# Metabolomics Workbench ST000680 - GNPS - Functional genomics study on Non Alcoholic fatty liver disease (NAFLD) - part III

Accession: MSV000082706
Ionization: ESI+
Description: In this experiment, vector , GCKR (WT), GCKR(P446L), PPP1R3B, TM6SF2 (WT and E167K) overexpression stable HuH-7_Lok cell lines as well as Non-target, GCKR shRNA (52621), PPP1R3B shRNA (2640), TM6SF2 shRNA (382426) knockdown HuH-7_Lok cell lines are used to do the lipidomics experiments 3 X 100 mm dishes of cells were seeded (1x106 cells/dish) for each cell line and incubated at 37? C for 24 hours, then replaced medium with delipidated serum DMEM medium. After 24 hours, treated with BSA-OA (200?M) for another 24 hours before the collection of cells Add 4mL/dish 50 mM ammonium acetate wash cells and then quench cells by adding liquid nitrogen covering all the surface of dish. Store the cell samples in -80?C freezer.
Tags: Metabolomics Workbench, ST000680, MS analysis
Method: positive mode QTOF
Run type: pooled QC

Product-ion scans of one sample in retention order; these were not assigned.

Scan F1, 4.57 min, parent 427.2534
'149.026','10'; '164.985','44'; '164.997','16'; '178.998','47'; '179.007','92'
'247.067','102'; '261.072','20'; '261.091','13'; '262.985','13'; '263.063','13'
'383.192','32'; '410.403','16'; '410.417','8'; '427.253','999'

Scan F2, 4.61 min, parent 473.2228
'117.009','13'; '147.019','90'; '147.117','29'; '159.019','12'; '165.030','38'
'210.991','24'; '229.002','35'; '305.033','41'; '361.095','107'; '361.190','25'
'387.146','13'; '417.159','999'; '417.258','10'; '473.221','514'

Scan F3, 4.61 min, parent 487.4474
'59.062','239'; '88.111','31'; '89.114','63'; '97.075','123'; '427.247','335'
'427.267','69'; '445.360','140'; '469.349','198'; '487.441','999'

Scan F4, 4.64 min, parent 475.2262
'147.022','78'; '149.021','50'; '229.002','25'; '305.036','57'; '361.103','28'
'362.103','72'; '363.093','115'; '363.192','31'; '417.163','97'; '418.160','246'
'418.191','27'; '419.164','999'; '419.273','27'; '475.224','650'

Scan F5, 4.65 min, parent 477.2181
'59.063','22'; '159.077','15'; '205.037','20'; '213.162','22'; '215.143','66'
'223.049','126'; '243.174','40'; '271.205','119'; '279.113','194'; '305.034','92'
'335.176','405'; '361.093','262'; '417.158','999'; '477.217','42'

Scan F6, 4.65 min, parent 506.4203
'88.112','999'; '227.201','314'; '321.033','397'; '321.133','254'; '377.080','252'
'377.099','362'; '377.180','294'; '433.143','630'; '433.249','236'; '453.209','121'
'471.231','82'; '489.207','502'; '489.298','230'; '489.326','621'

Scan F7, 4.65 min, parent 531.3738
'59.061','83'; '495.406','15'; '531.372','999'

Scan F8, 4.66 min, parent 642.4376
'119.085','41'; '336.181','23'; '385.301','23'; '456.131','17'; '457.136','30'
'505.345','52'; '512.196','98'; '513.199','87'; '568.259','57'; '569.255','112'
'624.319','62'; '625.315','999'; '625.409','274'; '642.440','193'

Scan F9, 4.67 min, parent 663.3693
'184.073','999'; '185.075','360'; '186.078','97'; '509.191','278'; '565.221','84'
'565.249','243'; '621.307','620'; '621.332','43'; '622.286','111'; '622.309','133'
'622.342','66'; '643.278','45'; '643.318','90'; '663.362','462'

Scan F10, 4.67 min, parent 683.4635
'336.182','21'; '454.127','21'; '455.127','19'; '500.448','21'; '509.182','21'
'510.186','65'; '511.190','111'; '566.249','61'; '567.251','127'; '621.304','42'
'622.314','167'; '623.316','999'; '624.431','34'; '643.292','17'

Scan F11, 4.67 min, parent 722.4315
'101.107','8'; '102.128','190'; '335.176','6'; '433.156','7'; '509.184','37'
'565.247','29'; '621.309','573'; '720.142','6'; '722.426','999'

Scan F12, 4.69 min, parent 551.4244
'119.087','634'; '123.117','645'; '165.086','373'; '166.095','999'; '170.108','505'
'253.193','616'; '445.333','409'; '491.267','859'; '498.441','865'
